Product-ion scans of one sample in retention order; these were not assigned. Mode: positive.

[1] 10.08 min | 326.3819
MAJOR [>25%]: m/z 186.2225, 326.3806
MODERATE [5-25%]: m/z 184.2061, 187.2249

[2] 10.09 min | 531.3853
MAJOR [>25%]: m/z 531.3851
MODERATE [5-25%]: m/z 153.0062, 171.0284, 181.0055, 184.0654, 184.0951, 188.9221, 194.9395, 265.1093, 265.9720, 277.3240, 284.8614, 287.0658, 301.9696, 309.1569, 317.8180, 319.1870, 331.1172, 337.1993, 341.1952, 348.7172, 356.2206, 367.9324, 387.4043, 392.4582, 393.9617, 405.2241, 425.4700, 454.3176, 454.9838, 462.2120, 478.2875, 512.1678, 512.2398, 521.0200, 523.2802

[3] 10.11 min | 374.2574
MAJOR [>25%]: m/z 112.0251, 131.0011, 149.0102, 197.1180, 206.1255, 319.1944, 337.2044
MODERATE [5-25%]: m/z 95.0869, 100.9940, 103.0214, 105.0685, 110.1009, 112.9916, 119.0010, 121.0155, 123.1176, 135.0009, 137.1309, 178.1146, 181.1233, 200.0675, 215.1281, 223.0507, 227.1277, 227.9292, 230.1369, 232.0429, 251.1251, 263.2409, 266.9759, 292.1669, 309.1729, 320.1960, 338.2100, 339.2090, 355.2188

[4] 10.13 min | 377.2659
MAJOR [>25%]: m/z 112.0262, 131.0005, 157.1075, 223.0487, 319.1929, 320.1982, 337.2042, 338.2090, 377.2628
MODERATE [5-25%]: m/z 89.9339, 91.0358, 91.0604, 98.9801, 99.9645, 107.0867, 110.1062, 112.9910, 114.0279, 132.0085, 132.0268, 143.0864, 145.1078, 149.0999, 171.1129, 206.1226, 221.0234, 227.0459, 264.2446, 287.2297, 297.1838, 306.1998, 309.1692, 313.2047, 339.2494, 344.0721, 364.9225

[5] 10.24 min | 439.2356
MAJOR [>25%]: m/z 319.1928, 337.2039
MODERATE [5-25%]: m/z 320.1981, 338.2055, 355.2143
MINOR [<5%]: m/z 110.9761, 111.0007, 130.9987, 135.0534, 143.0721, 156.0342, 157.1525, 158.9489, 194.0581, 215.0988, 223.0667, 234.0963, 237.0967, 245.1123, 272.1843, 281.1450, 293.1604, 306.8797, 313.1412, 313.2663, 339.2111, 340.0087, 341.1964, 343.1943, 344.1977, 346.8464, 349.0478, 362.2090, 393.2213, 394.2381, 411.7682

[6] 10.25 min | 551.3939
MAJOR [>25%]: m/z 197.1162, 319.1917, 337.2052, 338.2035, 374.2562, 374.7574
MODERATE [5-25%]: m/z 95.0856, 112.0273, 131.0020, 134.1022, 149.0121, 184.0747, 200.2167, 206.1271, 210.9624, 243.1394, 244.1474, 246.9885, 255.0954, 258.2296, 277.1648, 308.0694, 320.1950, 339.2134, 343.1982, 355.2157, 357.2005, 375.1710, 375.2591, 376.2357, 386.7619, 393.2284, 415.1878, 417.2301, 427.1998, 451.2260

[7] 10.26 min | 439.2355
MAJOR [>25%]: m/z 319.1939, 337.2042
MODERATE [5-25%]: m/z 320.1960, 338.2054, 343.1933, 355.2174
MINOR [<5%]: m/z 51.9060, 98.9839, 119.0074, 119.0812, 127.0156, 144.9949, 209.1194, 213.0819, 225.1020, 229.1054, 238.9418, 254.1364, 259.0970, 260.1328, 270.9675, 280.1515, 302.9940, 319.9346, 321.2042, 327.2247, 328.8359, 337.2830, 337.3121, 339.2143, 360.2003, 368.1956, 393.2390, 393.7269, 394.2539, 417.1488

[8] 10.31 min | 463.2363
MAJOR [>25%]: m/z 343.1948, 344.2017
MODERATE [5-25%]: m/z 106.0704, 116.0601, 154.9423, 155.0079, 161.9818, 164.9282, 168.0042, 175.1495, 183.0409, 211.9986, 225.1195, 250.9610, 259.0650, 259.9787, 261.0356, 263.0685, 264.2221, 266.8814, 279.0932, 287.0556, 307.3817, 312.8595, 319.1355, 327.1923, 339.2854, 340.2855, 345.6503, 349.1036, 361.2049, 362.2120, 369.9927, 399.6903, 399.9728, 412.1116

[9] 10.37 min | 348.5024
MAJOR [>25%]: m/z 267.1615, 285.1739, 303.1837
MODERATE [5-25%]: m/z 112.9953, 149.0101, 152.9964, 156.0841, 160.0197, 160.9349, 161.0713, 165.0970, 168.9577, 172.9389, 185.1200, 192.8829, 199.0948, 214.8801, 218.0365, 229.0423, 230.1098, 230.8228, 232.8562, 240.0569, 254.9430, 261.8080, 268.1653, 270.9055, 281.8965, 286.1733, 291.2080, 305.1797, 307.1935, 321.2048, 328.2517, 331.9652, 337.0977

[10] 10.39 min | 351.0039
MAJOR [>25%]: m/z 267.1634, 285.1719, 303.1824
MODERATE [5-25%]: m/z 115.9659, 122.0423, 128.9601, 139.0164, 139.0445, 147.1140, 154.0716, 165.1073, 181.0644, 183.9223, 185.9495, 208.9181, 213.0170, 217.8661, 228.9188, 228.9730, 247.9467, 253.1824, 268.1654, 286.1779, 297.7583, 301.1955, 305.1922, 306.2086, 317.1778, 317.6548, 321.1850, 321.2098, 331.9326, 335.1953, 336.1866, 337.1818, 349.1931

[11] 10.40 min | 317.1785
MAJOR [>25%]: m/z 317.1806
MODERATE [5-25%]: m/z 98.9781, 103.9535, 110.9766, 116.9797, 118.0757, 119.0847, 129.0731, 131.0858, 132.0910, 141.0748, 145.0998, 146.9137, 146.9981, 155.0787, 159.0795, 160.1144, 173.1536, 177.0618, 185.0330, 187.1438, 190.0536, 191.1169, 211.0915, 215.0698, 215.1019, 239.1543, 243.2062, 247.0638, 261.2094, 268.1655, 271.8989, 276.1389, 277.1121, 279.1239, 285.1404

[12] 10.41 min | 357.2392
MAJOR [>25%]: m/z 317.1788, 335.1858, 357.2368
MODERATE [5-25%]: m/z 91.0491, 110.9693, 133.0993, 140.9927, 142.1596, 147.0078, 153.1245, 159.1850, 181.0886, 189.9960, 191.0161, 197.0112, 201.0964, 204.8572, 213.8692, 215.9229, 219.0221, 222.0901, 223.9208, 230.0344, 240.8933, 261.1547, 262.0674, 263.0460, 263.0751, 263.1074, 277.1617, 278.1367, 287.1765, 295.1957, 303.1834, 318.1736, 355.2779

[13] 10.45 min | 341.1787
MAJOR [>25%]: m/z 183.0300, 186.2162, 317.1786, 341.1768
MODERATE [5-25%]: m/z 104.9971, 130.9976, 151.0398, 154.0271, 154.9746, 159.0435, 166.9459, 171.0388, 181.0564, 187.0394, 187.2081, 200.2337, 205.0571, 207.0152, 208.1048, 214.0815, 219.1209, 219.2018, 223.0616, 233.0749, 233.1478, 241.1147, 246.0887, 251.0971, 265.1308, 270.1166, 283.1811, 301.2012, 313.1875, 318.2049, 322.1756, 335.1943

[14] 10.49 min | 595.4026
MAJOR [>25%]: m/z 317.1763, 318.1827, 335.1924
MODERATE [5-25%]: m/z 136.0708, 144.0786, 154.0717, 179.1148, 211.0320, 212.0045, 243.2311, 256.2603, 301.0160, 301.2163, 317.3429, 319.1672, 319.1889, 319.8971, 321.1664, 336.1864, 339.1765, 373.9619, 380.0674, 389.2949, 404.1873, 413.0458, 445.2685, 455.2175, 456.3562, 459.1409, 482.9911, 506.2958, 512.0869, 532.6777, 592.4253, 593.4131, 593.8600

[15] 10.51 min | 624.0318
MAJOR [>25%]: m/z 622.0284
MODERATE [5-25%]: m/z 540.0057
MINOR [<5%]: m/z 289.9418, 331.9512, 351.9573, 393.9716, 413.9763, 415.9710, 455.9846, 475.9929, 477.9868, 478.9939, 541.0098, 558.0159, 624.0330

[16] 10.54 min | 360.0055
MAJOR [>25%]: m/z 317.1797, 335.1877
MODERATE [5-25%]: m/z 104.9971, 107.9667, 119.0206, 126.9520, 128.1117, 136.1103, 155.9300, 158.0971, 158.9666, 161.9414, 173.0541, 177.1413, 184.8845, 187.0966, 189.0508, 193.0228, 203.0519, 225.0732, 229.8697, 231.0316, 256.8055, 261.0551, 270.8433, 273.1212, 278.0206, 279.1267, 284.0694, 295.1918, 299.3023, 304.8040, 305.1147, 309.1430, 345.2253, 353.2077

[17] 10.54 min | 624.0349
MAJOR [>25%]: m/z 622.0292
MODERATE [5-25%]: m/z 477.9896, 540.0045
MINOR [<5%]: m/z 289.9407, 331.9520, 351.9619, 393.9687, 413.9760, 415.9735, 455.9844, 475.9946, 478.9937, 541.0067, 558.0169, 624.0374

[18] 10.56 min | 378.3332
MAJOR [>25%]: m/z 378.3334
MODERATE [5-25%]: m/z 95.0874, 107.0846, 117.0722, 123.1132, 130.9999, 156.0840, 163.1110, 165.0612, 166.9871, 187.1564, 188.9166, 189.0261, 189.9191, 197.8863, 198.9852, 203.1817, 207.9842, 214.9413, 216.0603, 217.0649, 247.9436, 253.0040, 266.9434, 267.0832, 293.1674, 294.8806, 311.1847, 311.9732, 313.1907, 330.1294, 331.2063, 335.1894, 335.7872, 368.8874, 368.9944

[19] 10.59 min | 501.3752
MAJOR [>25%]: m/z 501.3759
MODERATE [5-25%]: m/z 93.0656, 112.0496, 136.9311, 143.1127, 178.9470, 184.0114, 208.0474, 210.9770, 258.9338, 270.1395, 280.9450, 280.9717, 289.0689, 312.1490, 321.9648, 337.1416, 341.4232, 342.3800, 358.1870, 369.6982, 371.0582, 375.3679, 382.9906, 385.0291, 385.1631, 392.9867, 429.1727, 430.8276, 433.6619, 444.0178, 459.1621, 460.7499, 461.0875, 462.1393, 497.2080

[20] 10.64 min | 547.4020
MAJOR [>25%]: m/z 293.1785, 311.1884, 329.1992
MODERATE [5-25%]: m/z 294.1803, 312.1913, 330.2043
MINOR [<5%]: m/z 111.0741, 163.1440, 171.0335, 177.1597, 202.1985, 220.0866, 220.1781, 223.9982, 241.1002, 249.1578, 277.2034, 295.1232, 295.1796, 297.1749, 308.2931, 313.1932, 315.1784, 317.2789, 323.1622, 329.1252, 331.1989, 334.2098, 340.0749, 383.0411, 440.1888, 451.7717, 471.0983, 482.2826, 544.6590, 545.3945

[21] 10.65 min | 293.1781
MAJOR [>25%]: m/z 293.1779
MODERATE [5-25%]: m/z 97.1016, 107.0813, 109.0385, 110.9720, 121.0965, 123.0138, 135.1105, 139.1125, 140.0060, 143.0010, 149.1316, 158.9214, 159.0468, 163.0982, 163.1491, 165.0970, 166.0573, 169.0504, 183.1054, 191.9183, 201.1020, 211.0955, 211.9436, 213.0896, 219.2065, 221.1863, 224.1054, 231.0948, 237.0904, 237.2161, 241.1133, 243.1317, 246.1823, 257.1722, 291.1603

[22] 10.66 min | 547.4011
MAJOR [>25%]: m/z 293.1779, 311.1884, 312.1911, 329.1994
MODERATE [5-25%]: m/z 294.1804, 295.1844, 313.1971, 330.2034, 545.3973
MINOR [<5%]: m/z 79.1110, 115.9658, 131.0158, 159.0519, 176.9955, 184.0665, 185.1064, 215.0172, 217.2555, 237.2222, 291.1332, 297.9025, 308.9784, 310.7256, 311.3633, 312.3283, 314.1823, 329.0923, 329.1640, 331.1693, 331.1994, 339.1067, 372.9387, 393.1089, 461.2882, 494.9963, 534.8799

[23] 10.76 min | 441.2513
MAJOR [>25%]: m/z 321.2102, 322.2116, 339.2198, 340.2221, 357.2296
MODERATE [5-25%]: m/z 112.9954, 119.0119, 125.0686, 127.0215, 131.0008, 137.0150, 156.0441, 177.0118, 178.0193, 179.0230, 187.0802, 198.0263, 204.1759, 208.0359, 293.1709, 298.9719, 305.9739, 309.7907, 321.1584, 323.2232, 335.2178, 337.1855, 338.3743, 340.1044, 346.9654, 358.2351, 365.2404, 385.2140, 395.2404, 395.7585, 423.1294

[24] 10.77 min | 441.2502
MAJOR [>25%]: m/z 321.2114, 339.2188, 357.2299
MODERATE [5-25%]: m/z 102.0488, 109.0966, 112.9847, 152.0084, 170.0044, 175.9855, 177.0008, 178.0194, 179.0348, 216.9534, 271.9415, 274.1283, 283.1978, 288.9400, 305.2135, 311.1860, 315.1484, 317.1371, 322.2094, 323.2174, 333.0865, 340.2193, 341.2236, 358.2332, 381.2632, 389.9271, 395.2497, 406.1460, 413.2535, 415.1648, 416.1415
MINOR [<5%]: m/z 215.0405, 315.0247

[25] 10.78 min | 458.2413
MAJOR [>25%]: m/z 321.2086, 339.2215, 357.2302
MODERATE [5-25%]: m/z 98.9715, 131.0013, 135.0072, 154.9431, 168.9717, 169.0741, 193.9948, 212.0409, 229.0423, 235.1544, 237.2038, 253.0810, 256.0659, 256.9010, 260.0558, 287.1703, 295.9169, 313.3069, 316.0429, 322.2139, 323.2084, 332.9994, 340.2201, 343.1927, 343.8730, 355.1894, 358.2291, 389.2789, 396.2601, 407.7318, 411.1992, 413.2220, 456.4027

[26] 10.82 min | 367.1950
MAJOR [>25%]: m/z 299.1878, 367.1927
MODERATE [5-25%]: m/z 95.0848, 97.9669, 98.9724, 119.0249, 133.0317, 142.1596, 157.0154, 158.0170, 163.0393, 165.0536, 169.0593, 169.1078, 191.0370, 192.0448, 205.0527, 209.0476, 210.0511, 217.0477, 222.1079, 225.0540, 231.0683, 235.0640, 236.1201, 237.0794, 251.0828, 256.9458, 277.1021, 288.0041, 310.0430, 313.2154, 335.2587, 339.2058, 342.7595, 351.2080

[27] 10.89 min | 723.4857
MAJOR [>25%]: m/z 367.1939, 368.1979
MODERATE [5-25%]: m/z 91.0549, 105.0727, 126.0499, 145.0999, 149.1303, 159.1173, 174.9707, 182.1776, 187.1538, 229.1696, 233.0720, 255.1525, 312.2477, 327.2308, 330.2473, 352.2146, 372.2398, 373.2071, 374.2105, 381.7258, 385.2060, 386.1912, 406.6840, 409.2486, 418.2516, 439.1918, 503.1864, 532.3794, 564.0013, 685.4342, 690.5760, 701.4538, 702.4547, 721.4550

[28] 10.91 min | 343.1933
MAJOR [>25%]: m/z 319.1941, 320.1947, 337.2051, 338.2085, 343.1928
MODERATE [5-25%]: m/z 97.9662, 98.9742, 104.9972, 119.0293, 119.0862, 123.1133, 131.0827, 133.0343, 140.0061, 144.0879, 147.0440, 149.1333, 162.0676, 163.0400, 169.1053, 171.0324, 183.0733, 184.0359, 185.0199, 185.0454, 186.1342, 192.0426, 193.0560, 211.0737, 212.0047, 281.1087, 295.1167, 299.1304, 305.2643, 321.2260, 339.2516

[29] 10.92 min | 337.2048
MAJOR [>25%]: m/z 140.9855, 176.9904, 185.0107, 189.0061, 201.0224, 319.1922, 337.2047
MODERATE [5-25%]: m/z 90.0360, 104.9973, 127.0417, 132.9915, 139.0058, 145.0286, 146.9934, 148.9884, 153.0210, 166.0242, 167.0025, 167.0389, 169.0181, 170.9952, 172.9930, 174.9920, 179.0372, 181.0592, 182.9925, 186.9797, 191.0373, 193.0319, 199.0002, 211.0112, 225.0408, 229.0425, 319.1502, 333.1471, 335.1767

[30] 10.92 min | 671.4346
MAJOR [>25%]: m/z 367.1933, 368.1980
MODERATE [5-25%]: m/z 343.1942
MINOR [<5%]: m/z 147.1198, 149.0929, 151.0164, 152.0085, 161.1333, 163.1543, 181.0994, 187.1492, 232.0826, 254.1304, 309.2132, 317.9354, 325.2133, 337.2121, 339.2180, 343.2905, 344.1956, 347.1880, 351.2164, 361.2041, 366.1674, 368.0103, 369.2040, 369.2392, 373.2103, 383.2480, 385.2018, 386.2028, 411.2077, 451.2647, 635.4536, 653.4548, 669.2278

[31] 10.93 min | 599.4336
MAJOR [>25%]: m/z 319.1940, 337.2050, 338.2080
MODERATE [5-25%]: m/z 320.1983, 355.2161
MINOR [<5%]: m/z 260.0369, 303.2164, 321.2001, 339.2086, 340.2034, 356.2208

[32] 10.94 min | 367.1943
MAJOR [>25%]: m/z 319.1934, 337.2049, 338.2061, 367.1916
MODERATE [5-25%]: m/z 98.9770, 110.9758, 119.0185, 147.0475, 175.0260, 197.0866, 221.0877, 249.0817, 320.2010, 323.1903, 327.2152, 332.1760, 339.2096, 341.2011, 355.2169
MINOR [<5%]: m/z 97.9670, 105.0011, 118.0737, 123.0062, 127.9789, 128.9828, 131.0843, 152.0037, 153.0222, 159.0435, 163.1442, 209.0506, 237.0816, 263.0689, 264.1740, 265.1291, 335.1956

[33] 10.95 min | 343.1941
MAJOR [>25%]: m/z 319.1934, 337.2050, 343.1936
MODERATE [5-25%]: m/z 105.0005, 109.1019, 119.0178, 119.0830, 133.1018, 135.0097, 165.0243, 174.9856, 201.0966, 207.1386, 209.1161, 223.0651, 241.0777, 243.0948, 303.2166, 320.1993, 321.2223, 338.2097, 339.2398
MINOR [<5%]: m/z 93.0734, 97.1018, 112.8918, 121.0156, 130.0450, 143.0843, 147.0610, 161.0639, 190.1745, 199.0664, 211.0611, 233.1146, 339.2098, 341.1999

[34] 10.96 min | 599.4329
MAJOR [>25%]: m/z 319.1944, 337.2050
MODERATE [5-25%]: m/z 320.1982, 338.2084, 355.2171
MINOR [<5%]: m/z 303.2163, 304.2170, 321.1995, 322.1898, 323.1891, 339.2083, 356.2167

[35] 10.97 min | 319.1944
MAJOR [>25%]: m/z 319.1925
MODERATE [5-25%]: m/z 93.0676, 95.0809, 97.9696, 110.9750, 119.0858, 121.1022, 150.9430, 153.0221, 163.0526, 163.1515, 169.1001, 179.0669, 183.0786, 209.1160, 211.0957, 227.1069, 248.1098, 255.1084, 257.1027, 317.1765
MINOR [<5%]: m/z 105.0074, 125.0954, 135.0120, 135.1136, 145.1005, 153.1221, 157.0184, 168.0515, 179.1389, 223.0974, 240.0879, 241.1128, 253.1066, 263.1306, 272.0894

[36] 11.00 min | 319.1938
MAJOR [>25%]: m/z 319.1951
MODERATE [5-25%]: m/z 105.0001, 109.0975, 110.9759, 122.1074, 123.1222, 135.1148, 146.9982, 147.1154, 167.0364, 175.1484, 179.1397, 221.0859, 223.0925, 239.0948, 253.1098, 257.1084, 259.1005, 304.2238
MINOR [<5%]: m/z 97.1060, 97.9654, 110.1052, 119.0884, 134.0286, 138.1285, 139.1150, 149.1292, 153.1245, 164.0937, 171.0389, 173.1301, 175.0760, 208.0638, 229.1449, 237.0876, 263.2415

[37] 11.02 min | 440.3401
MAJOR [>25%]: m/z 319.1929, 337.2053
MODERATE [5-25%]: m/z 109.1023, 147.1164, 161.1348, 320.1990, 338.2068, 355.2173
MINOR [<5%]: m/z 52.9741, 95.0859, 105.0671, 107.0818, 111.9801, 112.1234, 119.0837, 121.0972, 125.1332, 128.1162, 133.1000, 135.1195, 145.0909, 172.0477, 175.1484, 179.1895, 189.0360, 199.1117, 203.1809, 223.1770, 225.9506, 319.3834, 319.9826, 323.1961, 328.8471, 339.2093, 356.2272, 399.2293

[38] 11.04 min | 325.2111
MAJOR [>25%]: m/z 118.9902, 119.0857, 139.0939, 141.0962, 161.1302, 162.1340, 170.0331, 172.0921, 178.0962, 180.1632, 186.2204, 238.9637, 244.0420, 305.2086, 317.2189, 319.1877, 323.1856, 323.2290, 325.2095
MODERATE [5-25%]: m/z 98.1108, 140.1192, 155.0292, 160.0425, 173.0123, 176.1571, 187.2328, 188.0861, 215.0947, 222.8620, 230.8653, 235.0847, 241.0761, 262.9268, 288.9341, 320.1963, 323.1375

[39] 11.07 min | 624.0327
MAJOR [>25%]: m/z 622.0295
MODERATE [5-25%]: m/z 477.9886, 540.0069, 558.0149
MINOR [<5%]: m/z 289.9436, 331.9522, 333.9470, 343.1942, 344.1970, 351.9577, 393.9686, 413.9787, 415.9730, 455.9886, 475.9937, 541.0063, 624.0291

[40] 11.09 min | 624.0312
MAJOR [>25%]: m/z 622.0291
MODERATE [5-25%]: m/z 477.9873, 540.0063
MINOR [<5%]: m/z 289.9440, 331.9550, 343.1930, 351.9602, 393.9694, 413.9789, 415.9738, 455.9865, 457.9830, 475.9936, 541.0082, 558.0183, 624.0344

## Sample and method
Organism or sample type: Mus musculus
Acquired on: maXis
Preparation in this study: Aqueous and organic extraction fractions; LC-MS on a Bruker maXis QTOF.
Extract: aqueous
Title: Mouse dataset
MassIVE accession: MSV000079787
